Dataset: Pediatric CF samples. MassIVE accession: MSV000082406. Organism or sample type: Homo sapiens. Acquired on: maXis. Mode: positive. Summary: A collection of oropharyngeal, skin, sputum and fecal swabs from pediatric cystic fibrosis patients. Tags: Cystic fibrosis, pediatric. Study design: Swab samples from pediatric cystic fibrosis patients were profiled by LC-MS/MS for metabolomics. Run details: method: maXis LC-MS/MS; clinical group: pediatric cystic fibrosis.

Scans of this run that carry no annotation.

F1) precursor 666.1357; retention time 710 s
peak_mz	115.0692	117.0867	157.1180	175.1278	186.1220	233.1718	234.1794	244.1560	273.1884	365.1382	380.2444	389.2502	409.2550	425.3076	438.2941	445.2758	447.2968	448.2984	467.3076	505.3330	506.3346	562.3621	563.3734	616.4695	619.4063	621.4144	663.5524	664.5526
rel_int	6.0	15.2	5.1	7.7	5.2	13.7	3.6	5.3	7.1	6.7	3.4	7.9	3.4	3.6	3.7	4.3	10.6	5.2	4.3	9.1	3.5	4.5	8.7	3.7	4.3	9.6	100.0	54.9

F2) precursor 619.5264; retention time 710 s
peak_mz	81.0273	107.0783	136.1221	155.1006	161.1275	177.1061	189.1592	193.1167	209.1139	210.0890	219.1739	227.1971	228.1983	275.1723	305.1696	306.1639	310.2763	311.1990	311.2819	311.3254	312.2840	333.2130	341.2389	365.1272	413.3424	617.3779	617.4795	619.5231
rel_int	2.6	2.1	1.8	2.0	1.7	1.9	1.8	2.4	4.3	2.8	2.1	10.2	1.9	2.1	16.0	5.8	3.5	3.4	7.2	1.9	2.1	6.3	2.0	2.0	2.2	1.7	7.4	100.0

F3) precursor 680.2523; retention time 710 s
peak_mz	283.2604	337.1034	338.1044	365.1350	366.1385	367.1397	395.2575
rel_int	19.8	44.6	11.3	100.0	28.4	3.4	4.9

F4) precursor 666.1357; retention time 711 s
peak_mz	115.0722	117.0872	157.1171	175.1306	186.1198	197.1104	233.1711	273.1826	291.2159	302.2056	325.1983	363.2521	365.1317	387.2354	389.2516	409.2650	438.2864	445.2821	447.2906	467.3107	467.8113	503.3257	505.3328	563.3701	564.3732	621.4160	663.5529	664.5575
rel_int	8.2	16.1	7.9	20.4	6.4	7.2	13.3	6.8	6.5	5.2	7.3	5.8	9.3	6.4	13.1	5.3	8.6	5.5	23.7	5.5	5.1	8.0	14.9	14.8	4.9	9.0	100.0	48.1

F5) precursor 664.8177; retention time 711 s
peak_mz	115.0689	117.0865	157.1189	159.1353	175.1293	233.1705	244.1638	267.1541	291.2093	302.2104	313.1952	363.2479	365.1301	367.2673	387.2324	389.2493	425.3131	438.7894	445.2744	447.2891	448.2944	496.3304	503.3187	505.3338	545.3604	563.3631	564.3690	621.4224
rel_int	43.6	70.8	47.4	25.5	83.0	66.6	22.6	40.2	31.0	23.6	21.4	24.9	27.4	23.2	26.3	100.0	22.2	24.8	22.1	86.4	30.6	29.2	28.7	55.6	21.5	42.4	21.6	79.7

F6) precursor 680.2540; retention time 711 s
peak_mz	283.2607	284.2607	337.1032	338.1074	365.1342	366.1368	367.1421
rel_int	17.6	3.2	47.2	9.0	100.0	18.6	4.8

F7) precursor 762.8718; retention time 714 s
peak_mz	115.0713	117.0871	157.1182	175.1304	186.1212	215.1367	233.1716	244.1594	291.2140	351.2210	371.2406	389.2513	445.2260	447.2977	496.3283	505.3387	525.3503	554.8588	561.3627	563.3745	583.3876	621.4139	622.4293	679.4565	737.5031	738.5020	759.5792	760.5967
rel_int	23.9	50.2	46.1	65.1	30.5	32.4	100.0	15.0	58.8	18.0	17.8	29.4	20.9	26.0	15.4	31.8	20.0	25.4	16.5	23.4	16.9	41.0	20.1	40.0	31.6	29.6	20.8	17.7

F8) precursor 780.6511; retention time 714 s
peak_mz	89.0508	122.1087	159.1127	177.1150	179.1036	215.8145	219.2079	233.1694	255.2303	256.2373	297.0933	297.2330	297.2780	334.1252	371.2495	427.2839	435.9424	471.2462	496.2888	501.3847	645.4344	667.4257	777.5197	777.5823	777.6219	778.6003	778.6772	780.6613
rel_int	8.7	7.4	6.9	7.7	6.5	8.3	6.9	8.0	100.0	7.2	14.1	6.0	20.2	7.9	6.2	6.9	6.0	6.6	6.9	6.3	7.0	6.9	8.1	13.5	11.7	12.7	8.5	17.0

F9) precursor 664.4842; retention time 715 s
peak_mz	115.0710	117.0874	157.1002	157.1194	175.1289	186.1225	215.1405	233.1722	244.1636	267.1711	273.1855	291.2131	313.1950	331.2085	380.2454	389.2491	409.2638	438.2838	447.2929	448.2948	467.3062	496.3215	505.3329	506.3351	525.3474	563.3753	621.4171	622.4195
rel_int	21.3	66.6	19.4	30.3	100.0	26.9	30.5	68.8	24.6	19.3	40.7	44.8	25.7	19.7	16.2	63.8	27.8	24.9	65.0	21.8	27.1	17.9	78.5	18.8	20.4	46.4	69.4	25.3

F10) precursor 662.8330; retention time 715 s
peak_mz	108.0803	115.0710	117.0864	137.1009	157.1180	175.1285	186.1159	215.1571	233.1717	244.1617	273.1828	291.2148	309.2784	310.2809	311.2863	313.2005	349.2574	371.2394	389.2533	409.2661	447.2907	448.2948	467.3132	505.3312	506.3444	563.3704	564.3808	621.4197
rel_int	21.1	38.5	52.5	16.4	50.9	100.0	18.8	23.3	74.9	30.4	32.4	52.8	38.5	28.5	41.4	18.5	21.5	25.4	47.1	29.8	90.1	16.5	19.3	55.5	16.3	39.1	27.7	65.1

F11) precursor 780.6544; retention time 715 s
peak_mz	95.0488	140.0980	167.1806	221.1429	243.1727	255.2265	256.2302	259.1642	283.2578	297.0906	297.2771	336.1496	367.2133	407.3645	427.2989	443.3571	493.2912	496.3115	497.3261	503.3803	522.3101	639.4343	643.4279	668.7817	777.5878	778.5808	778.6723	780.6475
rel_int	11.5	6.7	7.1	8.5	6.8	100.0	17.5	6.9	18.9	11.3	14.9	16.5	9.5	9.7	6.9	6.6	9.3	8.0	9.6	11.0	6.6	7.4	7.3	10.6	7.4	10.5	6.8	28.6

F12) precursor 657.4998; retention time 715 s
peak_mz	157.1200	175.1301	186.1184	233.1651	291.2161	309.2760	310.2815	311.2896	312.3020	349.2542	447.2941	563.3708	654.5139	655.5201	657.5073
rel_int	4.2	9.1	3.3	3.4	3.9	100.0	29.4	11.0	3.4	3.3	3.1	3.2	3.5	12.3	18.0

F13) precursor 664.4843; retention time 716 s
peak_mz	115.0700	117.0877	157.1187	175.1308	186.1201	215.1421	233.1740	244.1623	273.1862	291.2130	302.2065	331.2124	380.2448	389.2511	409.2661	438.2907	447.2929	448.2952	467.3083	496.3251	496.8294	505.3358	506.3399	561.3613	563.3793	564.3768	621.4193	622.4219
rel_int	26.4	75.4	45.3	100.0	49.0	48.1	80.9	34.7	39.5	54.7	24.3	31.7	26.9	67.0	43.7	23.4	89.7	32.8	33.7	24.0	23.8	77.3	29.0	25.0	96.8	30.3	70.7	27.0

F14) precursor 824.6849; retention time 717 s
peak_mz	111.1106	124.0841	163.1074	183.0961	187.1490	205.0821	226.9599	255.2275	256.2327	260.1020	300.2590	365.1466	393.1359	485.4023	501.3806	509.3976	512.1603	555.8908	563.3785	564.3988	642.9523	687.5687	754.5711	821.6057	821.6604	822.6165	822.9224	824.6794
rel_int	6.0	5.1	5.9	5.1	6.4	6.1	5.5	100.0	12.5	5.1	14.6	6.9	5.1	5.6	5.1	5.8	6.3	5.2	6.4	6.4	5.3	5.1	5.5	8.4	8.6	10.2	7.8	29.1

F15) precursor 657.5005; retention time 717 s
peak_mz	175.1278	233.1701	309.2785	310.2782	311.2953	338.1039	371.2450	373.2357	389.2504	459.3635	505.3383	654.5074	655.4794	655.5325
rel_int	4.4	8.1	100.0	12.5	14.4	3.3	3.1	3.2	3.1	4.2	5.4	5.4	6.2	6.2

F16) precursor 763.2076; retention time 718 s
peak_mz	117.0860	157.1197	175.1287	186.1179	195.1459	215.1426	215.1598	233.1728	244.1625	273.1855	291.2154	302.2072	331.2250	389.2496	409.2661	438.2880	447.2950	496.3295	505.3404	554.3640	563.3732	564.3800	621.4056	679.4595	737.4981	738.5052	760.5878	761.5747
rel_int	39.7	23.7	49.3	22.9	19.4	28.9	28.5	100.0	24.3	21.1	19.1	23.4	21.5	24.5	19.3	28.7	35.5	34.3	38.4	18.6	39.9	18.6	26.8	35.4	39.7	27.8	20.8	36.9

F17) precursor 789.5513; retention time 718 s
peak_mz	122.1025	146.1117	157.1193	175.1345	227.1768	237.1168	279.0847	280.0871	297.0959	297.1351	307.2484	311.2819	337.1084	353.1540	371.2448	397.3910	439.3715	446.2408	447.2387	677.4218	720.6099	729.5218	764.5445	785.6003	785.6580	786.6036	787.5887	789.5555
rel_int	4.9	6.0	9.1	5.3	4.6	6.5	7.5	6.5	11.5	4.5	5.7	4.6	6.9	7.6	5.5	10.0	5.3	5.3	4.6	9.8	6.6	6.5	5.5	13.6	6.9	17.1	18.7	100.0

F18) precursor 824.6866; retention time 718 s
peak_mz	89.0529	133.0800	135.0027	157.0948	228.8102	253.2086	255.2318	256.2344	271.2657	283.2599	284.2673	297.2736	315.2910	337.0965	341.3296	348.2697	380.2483	417.2926	507.4072	525.3494	612.3768	759.5570	759.6005	802.8633	821.6393	822.4857	822.6574	824.6860
rel_int	6.5	12.6	6.3	12.8	8.8	10.0	100.0	6.7	6.0	10.1	12.8	9.1	8.0	7.0	6.9	8.7	8.5	6.9	6.2	9.3	6.4	7.1	6.1	6.4	8.6	6.2	8.6	40.7

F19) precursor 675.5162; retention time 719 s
peak_mz	177.1051	283.2620	284.2685	307.2628	337.1017	365.1337	366.1378	563.3773	672.5268	673.5226	675.5161
rel_int	3.1	38.0	8.7	3.4	44.5	100.0	6.7	3.9	3.1	8.4	16.2

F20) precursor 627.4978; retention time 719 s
peak_mz	121.0936	151.1083	161.1266	167.1021	197.1216	217.1188	230.9892	243.1746	262.1886	264.2639	279.1945	280.1986	283.2640	299.1577	307.2562	315.1522	319.1860	337.1184	343.2187	344.2363	347.2181	369.2383	370.2451	471.3898	566.4847	624.5046	625.4893	627.4978
rel_int	8.7	32.5	9.5	8.7	9.7	9.4	9.9	10.9	18.5	9.3	20.6	11.9	9.5	25.1	8.8	15.2	100.0	10.7	53.9	14.7	8.9	11.1	22.8	13.3	9.2	11.0	33.5	36.2

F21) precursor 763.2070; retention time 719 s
peak_mz	108.0828	115.0720	117.0865	157.1207	158.1207	166.1287	175.1308	215.1369	233.1711	244.1634	273.1823	291.2141	302.2052	302.7090	380.2370	389.2471	409.2691	409.7689	447.2985	467.3119	496.3312	505.3347	523.3746	563.3716	621.4203	679.4623	737.5065	738.4974
rel_int	23.4	24.0	73.1	56.5	19.9	20.7	100.0	22.1	57.3	27.4	21.6	28.7	31.8	21.1	19.9	35.7	20.3	22.1	47.4	23.8	25.0	32.0	21.0	28.9	59.3	44.8	42.8	26.6

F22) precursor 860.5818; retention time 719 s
peak_mz	107.0802	149.1224	161.1308	163.1460	189.1633	226.9434	249.1394	277.1732	408.7619	409.2803	417.2110	425.3666	466.8183	481.3761	544.4461	547.4225	549.4310	573.5081	789.6091	791.5942	792.5903	793.6019	794.5977	814.5704	830.5906	857.6051	857.6985	858.6383
rel_int	6.0	6.8	6.0	8.1	5.6	5.6	5.9	5.9	5.6	8.2	8.1	8.2	5.8	5.7	6.6	5.7	7.1	7.1	5.7	9.4	100.0	29.9	22.1	9.8	6.0	5.7	5.7	13.6

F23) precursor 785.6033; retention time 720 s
peak_mz	169.1253	183.2049	187.0749	197.1113	207.0598	217.0841	235.0938	255.2296	273.1952	279.0820	297.0956	308.2657	329.2347	353.1576	354.1668	387.2494	412.4053	443.4591	445.2332	461.3208	483.2870	718.6347	729.5341	764.5459	764.8489	781.6555	783.6249	785.6063
rel_int	13.8	13.8	14.3	12.2	10.9	17.2	18.1	39.8	10.4	18.0	100.0	12.5	10.7	25.6	17.7	10.9	10.9	12.8	11.0	11.0	14.0	12.7	15.3	17.5	12.5	19.3	32.3	68.1

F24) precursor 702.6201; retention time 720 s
peak_mz	89.0572	111.0786	149.1303	158.9655	191.1764	197.1077	205.1201	212.0985	218.1637	226.9521	251.2294	260.1707	300.7867	308.1624	309.2781	309.3302	311.2973	333.1827	365.1399	401.2312	403.2538	411.3553	416.2563	561.4481	634.5715	660.4293	699.5535	700.5484
rel_int	5.8	7.8	10.2	8.4	5.8	5.0	6.7	5.0	5.7	5.0	5.3	5.2	6.2	5.0	100.0	7.0	15.1	6.3	36.2	6.6	5.5	5.4	5.0	5.9	6.4	8.0	11.0	8.9

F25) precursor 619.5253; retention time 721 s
peak_mz	147.0531	152.0526	183.0973	192.1094	194.0891	195.1206	227.2000	245.1474	257.2149	275.1582	275.2486	280.2655	283.2555	305.1704	309.2791	310.2766	311.2906	319.1863	320.1930	333.2018	334.2102	337.0929	483.3770	512.6796	574.4518	616.5800	617.4731	619.5259
rel_int	0.9	1.0	1.0	1.2	1.0	1.0	1.3	1.2	1.0	6.0	1.1	1.0	1.3	1.1	2.2	4.4	2.0	6.5	1.0	11.4	4.0	2.3	1.1	1.0	1.1	1.0	4.7	100.0

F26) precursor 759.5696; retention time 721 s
peak_mz	115.0711	117.0880	157.1199	175.1288	176.1310	215.1488	233.1719	234.1782	244.1652	251.1870	273.1846	291.2155	292.2184	302.2046	349.2545	389.2479	425.3057	438.2814	445.2303	447.2971	496.3275	505.3350	563.3737	621.4171	679.4600	737.5085	757.5657	759.5765
rel_int	46.2	71.7	49.3	98.2	22.2	22.9	100.0	29.2	39.7	20.8	30.5	53.3	20.7	23.4	19.8	36.2	20.1	24.9	25.9	34.0	21.8	32.2	58.5	35.2	38.1	24.0	34.9	54.0

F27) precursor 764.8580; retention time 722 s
peak_mz	117.0869	157.1211	175.1305	186.1210	215.1413	233.1723	247.8286	273.1822	380.2457	389.2534	438.2868	447.2917	467.3125	467.8028	496.3298	505.3331	506.3353	525.3481	554.3680	554.8707	563.3732	612.4154	621.4161	622.4104	679.4630	737.5114	762.8852	764.8594
rel_int	67.2	94.2	65.7	45.4	41.6	64.6	37.9	44.3	45.3	100.0	36.3	85.6	40.9	35.0	38.9	76.7	41.3	38.7	42.7	51.1	57.5	35.4	56.6	35.3	51.5	71.5	41.3	76.2

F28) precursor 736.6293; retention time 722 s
peak_mz	97.0983	111.0780	113.0688	119.0901	135.1102	159.1183	226.9475	232.1721	255.2292	256.2324	261.1822	283.2560	284.2621	297.2358	297.2705	299.2493	337.1038	391.2544	391.2841	423.2817	453.3012	458.2795	521.3964	667.7856	717.5426	721.5644	733.5895	734.6323
rel_int	5.7	6.1	4.9	6.1	8.3	5.2	6.5	4.6	100.0	11.5	4.7	11.7	13.6	5.6	16.2	6.4	9.4	6.9	7.4	4.6	6.7	5.5	5.0	5.0	4.8	5.1	5.6	7.0

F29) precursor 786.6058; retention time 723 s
peak_mz	143.0833	159.0900	177.0878	184.0688	211.1337	235.1245	277.1778	279.0886	280.0998	297.0976	298.1012	309.2750	353.1568	357.1978	445.2300	489.3221	529.3937	559.4393	719.5781	729.5422	764.5233	764.8611	782.6174	783.5746	783.6405	784.5862	784.6435	786.5989
rel_int	13.8	18.3	14.4	24.7	16.5	13.3	18.1	77.5	20.5	100.0	19.2	17.7	68.2	14.7	23.5	14.2	18.6	13.9	14.4	16.8	24.4	23.5	23.0	21.6	29.0	27.1	32.2	83.7

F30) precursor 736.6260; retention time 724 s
peak_mz	121.0987	137.0915	177.1219	183.2117	221.1345	223.0859	226.9322	226.9528	233.9070	255.2295	256.2360	267.2073	283.2582	286.1951	297.2779	315.2833	335.2720	337.2312	361.9081	365.1436	410.2823	410.3837	411.3606	427.2834	453.2920	673.4702	733.5291	733.5952
rel_int	6.7	7.0	5.7	7.7	8.8	5.7	6.3	6.3	5.6	100.0	27.5	5.4	17.4	6.1	30.2	10.7	5.8	8.3	6.0	8.8	5.8	6.4	6.2	5.9	6.5	5.6	7.0	8.8

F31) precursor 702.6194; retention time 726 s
peak_mz	121.0592	132.1168	142.0813	226.9494	229.1519	234.0790	249.2222	265.1495	283.2716	307.1483	309.2773	310.2799	311.2950	312.2546	337.1021	340.3267	361.1927	361.2294	365.1400	399.2705	409.7608	415.2430	601.6313	631.4727	632.5452	668.1127	699.5499	700.6346
rel_int	7.2	8.6	6.6	13.6	7.3	6.6	8.5	6.3	7.6	6.3	100.0	28.3	13.4	6.3	7.8	6.6	6.5	8.8	43.7	6.9	8.6	6.5	8.2	7.9	7.9	7.5	11.8	7.5

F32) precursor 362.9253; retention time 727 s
peak_mz	90.9713	91.0302	105.0306	106.0336	120.0880	158.9580	163.0723	165.0816	226.9518	243.1013	361.2032
rel_int	6.4	9.9	100.0	9.1	10.6	6.9	98.9	8.4	12.9	5.9	5.6

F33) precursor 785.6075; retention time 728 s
peak_mz	184.0638	191.1021	233.0783	249.1424	251.0904	255.2249	256.2316	279.0895	288.9934	297.0901	305.2079	335.2800	336.1440	377.3224	409.2151	419.2300	445.2398	617.3834	764.1743	764.5326	765.1960	765.8576	781.6581	782.6125	783.5415	783.6079	783.6582	785.6070
rel_int	8.4	8.5	10.8	8.3	12.9	42.6	33.0	14.7	8.1	36.7	8.9	14.9	12.0	11.3	10.7	8.3	16.5	8.0	14.8	14.8	14.9	8.2	8.6	16.5	15.0	19.8	14.6	100.0

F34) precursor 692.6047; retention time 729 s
peak_mz	115.0741	125.0915	133.0833	157.0967	175.1024	177.1595	183.1004	208.0981	255.2311	256.2344	267.1172	267.1571	283.2607	309.2232	337.1043	377.2210	389.2475	435.2802	436.3017	449.3411	481.2590	578.3709	628.6184	667.4611	667.7794	677.6256	689.4971	690.4924
rel_int	11.1	5.0	4.9	5.3	8.1	5.6	5.8	5.3	100.0	24.5	6.4	6.4	22.8	6.1	4.9	7.7	5.4	5.0	6.1	6.1	5.8	7.1	6.0	12.5	11.0	5.2	30.2	11.5

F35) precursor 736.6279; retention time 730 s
peak_mz	109.0965	127.0712	158.9580	177.1129	178.1587	183.2079	216.9183	226.9414	255.2292	256.2354	263.0912	281.1580	283.2610	297.2849	339.2602	339.3177	351.2133	377.2371	380.2426	410.3503	411.3602	554.3806	602.5101	672.4783	679.4626	733.5672	734.6016	736.6286
rel_int	8.3	3.9	4.5	5.3	4.7	5.1	4.3	3.9	100.0	17.6	4.9	4.6	22.9	4.0	3.5	7.4	4.6	4.1	6.5	3.9	6.9	3.5	11.1	3.6	4.7	5.8	6.5	9.6

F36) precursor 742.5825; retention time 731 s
peak_mz	156.1062	175.0802	191.1396	220.2121	226.9456	239.0775	261.1897	273.1752	286.2311	319.3238	380.2475	393.3505	397.1953	397.3749	398.3859	411.3536	432.3108	486.4113	500.3145	602.5082	674.5440	675.4348	676.5809	739.5629	739.6175	740.4183	740.6002	742.5933
rel_int	10.1	9.2	12.2	8.7	43.5	9.3	9.8	9.2	8.8	9.6	10.8	11.5	9.4	19.3	24.2	19.0	8.8	9.1	8.8	11.4	10.9	8.8	9.8	22.8	32.9	8.9	48.3	100.0

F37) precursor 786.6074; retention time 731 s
peak_mz	97.0798	111.0791	146.0883	162.1427	279.0847	280.0861	283.2546	297.0974	307.2619	337.0953	343.2068	353.1680	409.2145	417.3621	445.2327	446.2429	479.3479	499.3839	500.9559	586.4606	764.1899	764.5296	764.8433	783.5731	783.6531	784.5722	784.6249	786.6054
rel_int	27.8	28.7	38.1	30.7	46.9	43.2	40.9	78.4	27.3	29.0	27.8	39.2	29.0	27.0	79.8	27.3	34.4	33.0	34.1	33.5	47.7	56.2	44.0	69.6	29.0	69.0	57.4	100.0

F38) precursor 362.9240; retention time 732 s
peak_mz	90.9720	105.0289	106.0312	124.0802	158.9601	163.0718	164.0756	165.0770	243.0923	308.0823	360.1955	360.3374	361.2166
rel_int	8.4	43.4	15.8	5.5	16.7	100.0	13.8	6.3	18.7	4.6	4.0	4.2	4.3

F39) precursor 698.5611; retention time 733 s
peak_mz	135.1171	152.1096	175.1067	207.1002	226.9472	240.1832	256.2363	289.1197	291.2126	309.2814	312.1939	362.2437	385.2285	387.2543	395.3951	412.2481	412.2911	415.2706	489.3193	563.3618	631.4576	653.5121	695.5347	695.5747	695.6152	696.5290	696.5781	698.5610
rel_int	10.1	9.5	9.6	10.5	10.3	10.7	15.1	9.4	13.7	14.3	9.3	10.2	30.6	21.2	9.7	19.8	13.5	11.2	9.7	11.5	16.8	9.5	13.8	27.8	20.7	19.4	23.1	100.0

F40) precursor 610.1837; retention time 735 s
peak_mz	149.0422	167.0529	222.0818	226.9474	239.0893	240.0925	266.9978	268.0020	268.9753	281.0495	285.0073	299.0619	300.0598	301.0612	303.0155	309.2782	311.1996	327.2282	355.0672	356.0703	373.0778	400.9805	415.0354	416.0311	418.9901	551.4315	607.5151	608.5067
rel_int	8.8	42.4	7.1	8.6	35.0	7.3	17.4	7.6	11.1	16.9	37.7	44.9	15.9	7.3	16.6	32.6	14.9	13.1	100.0	24.1	9.8	11.2	9.0	11.4	15.1	11.3	7.5	8.0

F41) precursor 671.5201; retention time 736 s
peak_mz	109.0958	123.1096	129.0505	175.1364	177.0446	202.9840	227.1401	316.1995	317.1619	333.1995	337.1021	387.2505	388.2479	388.3047	389.2560	398.3631	467.7948	467.9876	654.5290	667.4491	667.7859	668.1198	668.4696	668.6017	668.7880	669.4548	669.5022	671.5247
rel_int	7.1	10.4	6.8	8.3	7.7	6.9	6.8	7.7	9.1	9.8	6.7	100.0	28.0	7.1	12.3	7.2	7.6	9.0	10.2	9.4	8.7	21.6	10.6	7.6	8.0	7.8	22.5	89.4

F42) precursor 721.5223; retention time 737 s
peak_mz	97.0977	121.0965	133.0815	151.1055	207.2137	211.0908	227.1542	227.1962	255.2362	271.2009	309.2752	310.2733	337.0982	345.2452	411.2470	413.2598	421.3413	429.3058	448.3122	495.3925	523.4287	656.5185	656.5857	661.5163	677.4536	718.5818	719.5551	721.5181
rel_int	7.2	6.7	6.7	7.5	6.6	6.9	9.5	7.4	7.2	8.0	11.3	17.1	20.4	12.0	7.6	7.1	9.7	7.9	7.5	7.0	7.7	7.6	7.7	9.0	7.7	9.5	32.4	100.0

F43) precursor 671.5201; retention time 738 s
peak_mz	87.0387	99.0732	107.0826	117.0896	121.0961	137.1006	138.1432	158.9609	301.1720	301.1962	325.2998	337.0964	359.2199	365.1426	386.2306	387.2481	387.3045	388.2551	555.4335	613.4857	667.7850	668.1305	668.4608	668.5706	668.7897	669.1321	669.4682	671.5195
rel_int	13.1	7.4	7.6	7.8	7.2	7.5	8.0	6.7	9.3	8.2	7.1	12.0	16.1	18.5	10.4	100.0	7.0	27.9	14.1	8.2	28.0	19.5	20.1	13.2	12.6	7.5	7.0	92.6

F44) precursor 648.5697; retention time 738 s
peak_mz	255.2293	256.2302	283.2617	337.1030	338.1050
rel_int	18.1	4.0	3.5	100.0	11.0

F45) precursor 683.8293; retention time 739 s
peak_mz	99.0756	115.0733	117.0868	157.1184	159.1358	175.1319	233.1706	291.2113	337.1029	338.1094	365.1325	366.1353	371.2433	380.2393	387.2282	389.2487	409.2647	425.3122	438.2934	447.2934	466.2907	505.3423	563.3709	619.4072	621.4193	679.4611	680.4667	681.5406
rel_int	25.1	36.4	89.5	56.1	22.2	96.6	65.7	35.0	41.1	28.5	100.0	94.1	27.8	23.1	21.4	89.2	28.9	33.8	31.4	63.7	24.3	55.1	72.4	26.6	39.2	69.4	43.0	24.0

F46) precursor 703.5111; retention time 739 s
peak_mz	87.0409	97.0635	149.1239	150.1333	151.0600	158.9588	163.0732	225.1442	235.1369	243.0934	267.1746	283.2574	284.1823	309.2785	311.2890	312.3064	337.1045	349.2609	365.1366	366.1322	371.2728	496.3258	553.3603	591.3888	639.5241	700.5587	701.5498	703.5146
rel_int	4.7	4.5	4.1	4.5	4.5	9.3	5.3	3.9	4.0	7.5	5.2	4.0	4.4	8.6	16.1	6.7	5.4	4.2	100.0	9.5	5.1	5.4	5.1	16.2	5.6	11.5	6.4	52.9

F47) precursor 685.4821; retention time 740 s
peak_mz	115.0710	117.0876	157.1179	159.1351	175.1284	186.1224	197.1120	215.1423	233.1696	244.1597	273.1842	291.2077	371.2372	389.2463	409.2634	438.2790	445.2741	447.2888	448.2972	467.8018	496.3266	505.3292	563.3737	583.3917	621.4175	679.4539	680.4589	683.5284
rel_int	26.7	100.0	41.2	18.3	86.4	33.9	19.0	50.1	87.7	22.2	44.7	26.0	17.9	49.8	33.7	19.4	17.8	69.6	30.2	17.9	21.9	80.2	54.2	19.4	49.6	38.9	36.0	22.5

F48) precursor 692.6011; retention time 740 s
peak_mz	106.9468	106.9634	119.0816	121.0908	164.0023	239.1468	255.2293	256.2341	256.3153	283.1725	283.2593	284.2604	297.2760	298.2758	309.2828	311.2914	313.2261	355.2017	387.2159	389.2560	409.1978	493.3698	560.4952	584.3755	620.8964	627.4375	673.5106	690.5536
rel_int	4.2	4.0	5.9	4.9	4.0	4.5	100.0	15.9	4.2	8.1	45.2	4.6	11.2	3.6	4.2	5.2	3.5	3.8	4.7	4.0	4.7	3.9	9.0	4.0	4.7	3.8	4.2	6.1

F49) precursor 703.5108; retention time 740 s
peak_mz	163.0798	183.2095	187.0275	211.0762	226.9469	283.2730	284.2644	309.2766	310.2781	311.2921	312.2960	326.8975	337.0976	357.1695	362.9056	365.1339	379.2633	403.2555	411.3579	535.4124	583.4004	591.3936	662.1229	699.5538	700.5587	701.4539	701.5265	703.5122
rel_int	7.9	5.4	5.2	5.3	19.4	4.4	9.5	6.6	4.9	8.4	4.4	5.1	6.2	4.5	4.9	100.0	4.4	4.6	5.9	4.4	5.1	8.3	6.1	7.6	5.0	6.6	13.9	79.0

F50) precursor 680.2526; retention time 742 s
peak_mz	117.0864	175.1319	233.1730	337.1017	338.1033	365.1341	366.1352	389.2505	447.2870	505.3274	621.4133
rel_int	7.5	5.3	4.6	51.2	11.6	100.0	23.2	3.5	4.0	4.1	3.9

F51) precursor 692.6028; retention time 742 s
peak_mz	116.9855	127.1085	207.1350	209.1744	210.1129	241.1390	255.2300	256.2306	257.2336	283.2600	284.2728	297.2732	309.2739	337.1049	377.2247	454.9736	475.2969	560.4999	608.3763	689.5358	692.6071
rel_int	4.3	5.8	5.0	3.6	3.7	3.2	100.0	16.4	5.5	21.1	5.7	10.1	11.4	6.8	3.2	3.9	3.6	8.1	3.2	4.2	11.6
